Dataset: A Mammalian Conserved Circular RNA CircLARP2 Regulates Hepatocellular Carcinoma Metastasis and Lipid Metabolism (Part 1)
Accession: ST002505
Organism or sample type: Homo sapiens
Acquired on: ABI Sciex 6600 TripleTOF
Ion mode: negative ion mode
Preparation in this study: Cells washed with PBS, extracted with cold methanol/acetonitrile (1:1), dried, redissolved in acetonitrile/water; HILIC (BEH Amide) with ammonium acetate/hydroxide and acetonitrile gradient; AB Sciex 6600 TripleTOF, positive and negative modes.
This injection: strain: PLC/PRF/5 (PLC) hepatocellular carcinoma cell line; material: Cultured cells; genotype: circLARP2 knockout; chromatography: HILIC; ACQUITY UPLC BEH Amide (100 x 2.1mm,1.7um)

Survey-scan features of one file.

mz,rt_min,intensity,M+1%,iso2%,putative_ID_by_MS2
468.8985,0.87,1.4e6,-,-,
429.0815,0.90,3.6e6,26,-,
374.2463,1.03,1.6e6,23,3,
265.1488,1.10,2.6e6,13,5,
293.1770,1.12,2.0e6,19,2,C17H25O4-
325.1855,1.35,1.5e6,19,5,
612.3326,1.44,2.9e6,36,-,LPC 22:6; C30H50NO7P [M+HCOO]-
538.3168,1.47,4.1e6,26,6,
566.3119,1.47,1.4e6,29,7,C26H49NO10P-
524.2799,1.49,9.0e6,31,-,
552.2751,1.49,6.6e6,30,7,
339.2011,1.53,1.4e6,23,4,
500.2801,1.56,4.4e6,27,5,
528.2748,1.56,3.7e6,33,6,
388.2540,1.56,2.0e6,24,4,
564.3326,1.58,1.4e6,30,-,LPC 18:2; C26H50NO7P [M+HCOO]-
347.1727,1.85,1.5e6,17,-,
568.3275,1.85,1.5e6,31,8,
540.3325,1.89,1.2e7,27,6,
480.3114,1.89,3.7e6,29,6,
594.3433,1.96,3.4e6,33,8,
566.3481,1.98,2.3e7,30,6,LPC 18:1; C26H52NO7P [M+HCOO]-
506.3266,1.98,6.6e6,29,5,
452.2800,1.98,2.5e6,23,4,
634.3360,2.00,2.0e6,34,8,
478.2957,2.07,7.1e6,26,4,
506.2908,2.07,4.0e6,28,5,C24H45NO8P-
524.3375,2.10,2.4e6,27,5,C25H51NO8P-
407.2581,2.12,3.0e6,21,2,C20H40O6P-
664.4220,2.14,1.7e6,36,-,
436.2847,2.26,1.3e7,24,4,C21H43NO6P-
504.2730,2.26,1.9e6,24,-,
462.3011,2.37,3.1e6,25,4,C23H45NO6P-
358.2437,2.48,1.7e6,20,5,
385.2545,2.62,3.0e6,23,4,C20H37N2O3S-
568.3641,2.69,2.8e6,28,7,
480.3115,2.89,5.6e6,24,5,
206.9728,2.92,3.0e6,5,2,
235.9266,2.92,2.1e6,4,-,
326.2713,2.94,5.3e6,21,3,
242.9441,2.94,4.2e6,6,2,
304.9151,2.94,3.3e6,6,2,
310.9321,2.94,3.0e6,5,2,
378.9197,2.94,2.1e6,8,-,
248.9612,2.94,1.7e6,5,-,
316.9489,2.96,1.3e6,-,-,
375.2765,2.99,7.4e6,23,3,
253.2180,2.99,1.7e6,16,-,
365.2477,3.03,1.6e6,22,30,
464.3166,3.33,3.9e6,25,4,C23H47NO6P-
465.3062,3.80,6.2e6,31,3,
255.2336,4.30,2.6e6,16,2,
281.2495,4.51,2.0e6,19,2,
492.3480,5.01,2.1e6,30,5,
593.4081,6.09,1.5e6,40,10,
206.9728,6.21,2.6e6,5,-,
382.3339,6.23,3.1e6,24,4,
242.9440,6.25,3.5e6,5,3,
235.9265,6.25,2.2e6,6,-,
248.9611,6.25,2.1e6,-,-,
865.5055,6.25,1.8e6,57,19,
316.9488,6.25,1.6e6,8,-,
283.2651,6.29,6.8e6,18,3,
351.2528,6.29,3.3e6,20,-,
413.2234,6.29,1.9e6,23,-,
915.6028,6.61,2.3e6,61,22,
881.5218,7.50,3.0e6,50,17,
761.5478,7.61,2.3e6,46,11,C39H77N2O7P [M+HCOO]-
1354.7890,7.62,1.7e7,68,31,
1422.7771,7.62,3.0e6,72,34,
819.5213,7.64,6.9e6,53,15,
409.3125,7.72,4.9e6,34,5,
1151.7098,7.75,4.2e6,68,26,
719.5371,7.82,6.3e7,44,10,SM 32:1;O2; C37H75N2O6P [M+HCOO]-
659.5155,7.82,1.4e7,40,9,
787.5247,7.82,6.8e6,44,12,
855.5122,7.82,2.3e6,56,-,
1394.0750,7.82,1.7e6,83,43,
822.5321,7.86,5.3e6,46,17,PC 36:6; C44H76NO8P [M+HCOO]-
881.5219,7.87,3.5e6,51,-,
745.5057,7.87,3.1e6,47,14,C40H75O10P [M-H]-
878.5882,7.91,1.4e6,58,17,C45H84NO15-
722.5003,7.93,3.5e7,42,10,PC 28:0; C36H72NO8P [M+HCOO]-
662.4789,7.93,4.2e6,41,10,
790.4881,7.93,3.5e6,48,12,
858.4756,7.93,1.5e6,44,14,
907.5375,8.00,3.5e6,60,22,
745.5528,8.03,6.7e7,45,11,SM 34:2;O2; C39H77N2O6P [M+HCOO]-
685.5312,8.03,1.3e7,39,10,
813.5403,8.03,5.4e6,50,15,
848.5476,8.03,5.4e6,52,16,PC 38:7; C46H78NO8P [M+HCOO]-
806.5015,8.07,3.1e6,-,-,PS 38:6; C44H74NO10P [M-H]-
807.5053,8.08,4.2e6,41,13,
688.4947,8.10,5.7e6,41,10,
748.5159,8.12,5.2e7,45,11,
816.5039,8.12,3.8e6,46,12,
771.5209,8.16,1.7e6,-,-,
832.5166,8.17,4.7e6,-,-,
857.5214,8.19,4.0e7,50,16,
833.5213,8.19,1.7e7,46,13,
798.5321,8.19,4.2e6,50,15,PC 34:4; C42H76NO8P [M+HCOO]-
925.5093,8.19,3.0e6,55,17,
774.5316,8.28,3.3e7,47,12,PC 32:2; C40H76NO8P [M+HCOO]-
714.5104,8.28,3.2e6,43,13,C39H73NO8P-
772.5210,8.28,1.4e6,50,-,
732.4849,8.29,5.8e6,38,11,PS 32:1; C38H72NO10P [M-H]-
883.5371,8.31,9.1e7,53,16,
951.5247,8.33,5.0e6,51,16,C48H81NaO15P-
721.5528,8.33,3.7e6,39,10,SM 32:0;O2; C37H77N2O6P [M+HCOO]-
760.4941,8.35,6.5e6,48,15,
716.5362,8.37,2.0e6,47,12,
736.5169,8.37,1.6e6,44,-,PC 29:0; C37H74NO8P [M+HCOO]-
909.5531,8.37,1.4e6,51,-,PI 40:6; C49H83O13P [M-H]-
782.5004,8.40,1.9e6,39,-,PS 36:4; C42H74NO10P [M-H]-
842.5195,8.42,2.3e6,55,15,
660.4634,8.45,1.4e6,40,10,
852.5642,8.47,3.0e6,45,13,
808.5161,8.49,2.3e6,51,-,PS 38:5; C44H76NO10P [M-H]-
845.5215,8.49,1.8e6,55,24,PI 35:3; C44H79O13P [M-H]-
836.5472,8.50,2.0e6,54,17,PC 37:6; C45H78NO8P [M+HCOO]-
733.5529,8.52,5.1e7,45,11,
673.5311,8.52,9.6e6,45,11,
745.5053,8.52,1.4e6,50,15,PG 34:2; C40H75O10P [M-H]-
758.5005,8.56,3.2e6,42,-,PS 34:2; C40H74NO10P [M-H]-
742.5510,8.56,1.7e6,46,12,
800.5477,8.58,1.3e7,59,-,PC 34:3; C42H78NO8P [M+HCOO]-
736.5178,8.59,1.2e7,44,11,C38H75NO10P-
871.5373,8.59,4.1e6,49,16,PI 37:4; C46H81O13P [M-H]-
676.4947,8.59,1.4e6,36,9,C36H71NO8P-
686.4791,8.61,5.7e6,44,-,
786.5100,8.61,3.9e6,51,13,
1271.7520,8.63,6.8e6,67,28,
824.5478,8.65,1.9e7,51,-,PC 36:5; C44H78NO8P [M+HCOO]-
1225.7461,8.65,1.7e6,62,29,
862.5634,8.65,1.5e6,50,15,
892.5356,8.65,1.4e6,51,-,C46H80NNaO12P-
859.5372,8.68,1.2e7,52,15,
736.4920,8.70,5.2e6,42,10,
708.5212,8.71,1.9e6,44,11,C37H75NO9P-
850.5636,8.75,8.3e6,54,45,PC 38:6; C46H80NO8P [M+HCOO]-
664.4221,8.75,1.5e6,34,9,
762.5324,8.77,2.6e7,38,11,
702.5107,8.77,2.7e6,34,11,C38H74NO8P [M-H]-
830.5209,8.77,1.6e6,39,-,
703.5431,8.77,1.6e6,39,11,
763.5650,8.78,6.9e6,49,14,
909.5538,8.78,1.7e6,52,17,PI 40:6; C49H83O13P [M-H]-
871.5374,8.80,7.5e6,51,16,PI 37:4; C46H81O13P [M-H]-
847.5373,8.80,3.3e6,56,15,PI 35:2; C44H81O13P [M-H]-
885.5529,8.82,9.6e6,-,-,
812.5487,8.84,1.7e6,53,13,
1109.6992,8.85,7.2e6,63,22,C55H101N2O20-
1063.6938,8.87,4.3e6,65,21,
897.5532,8.87,2.8e6,52,16,PI 39:5; C48H83O13P [M-H]-
1382.8207,8.87,2.2e6,82,39,
734.5361,8.87,1.5e6,47,-,
747.5215,8.89,4.4e6,-,-,
712.4950,8.89,4.3e6,42,-,PE 34:3; C39H72NO8P [M-H]-
728.5264,8.89,1.4e6,41,11,C40H75NO8P-
788.5478,8.91,1.5e7,44,-,PC 33:2; C41H78NO8P [M+HCOO]-
826.5634,8.91,6.7e6,52,15,
746.5010,8.91,1.9e6,-,-,
869.5592,8.91,1.7e6,54,-,C47H82O12P-
784.5162,8.91,1.5e6,42,-,PS 36:3; C42H76NO10P [M-H]-
922.6142,8.94,2.2e6,52,18,
1068.6722,8.96,2.3e7,62,22,C53H98NO20-
736.4949,8.96,1.0e7,49,12,PE 36:5; C41H72NO8P [M-H]-
1022.6667,8.96,4.4e6,59,21,
1136.6601,8.96,2.3e6,57,24,
838.5627,8.96,1.5e6,48,15,PC 37:5; C45H80NO8P [M+HCOO]-
730.5509,9.01,2.3e6,43,9,
859.5370,9.06,2.2e7,51,14,
909.5532,9.06,1.4e7,56,20,
762.5089,9.06,1.1e7,48,13,
790.5431,9.08,4.6e6,48,14,C45H77NO8P-
918.5509,9.08,2.7e6,51,17,
850.5634,9.10,6.6e7,53,16,PC 38:6; C46H80NO8P [M+HCOO]-
1553.1326,9.12,4.2e6,102,46,
808.5526,9.12,3.9e6,54,15,
815.5568,9.15,5.3e6,56,-,
687.5469,9.17,6.8e7,43,10,
773.5365,9.17,2.5e7,-,-,PG 36:2; C42H79O10P [M-H]-
1450.1376,9.17,2.3e7,91,47,
1450.6403,9.17,1.8e6,50,-,
747.5687,9.18,3.5e8,45,12,
747.9543,9.18,1.4e6,45,-,
885.5528,9.20,6.3e7,53,16,PI 38:4; C47H83O13P [M-H]-
847.5371,9.20,2.8e6,54,16,PI 35:2; C44H81O13P [M-H]-
1579.1476,9.20,1.8e6,83,53,
732.5004,9.20,1.5e6,59,-,
876.5793,9.21,2.0e7,55,16,PC 40:7; C48H82NO8P [M+HCOO]-
1453.0960,9.21,9.6e6,88,43,
750.5319,9.23,9.8e7,43,12,PC 30:0; C38H76NO8P [M+HCOO]-
906.6192,9.23,2.1e7,56,19,C47H88NO15-
690.5105,9.23,1.1e7,39,11,C37H74NO8P [M-H]-
799.5527,9.23,1.0e7,-,-,PG 38:3; C44H81O10P [M-H]-
700.4955,9.23,6.3e6,44,11,PE 33:2; C38H72NO8P [M-H]-
738.5111,9.23,5.8e6,49,-,PE 36:4; C41H74NO8P [M-H]-
1609.1893,9.23,1.9e6,108,51,
744.5003,9.23,1.9e6,47,28,C43H71NO7P-
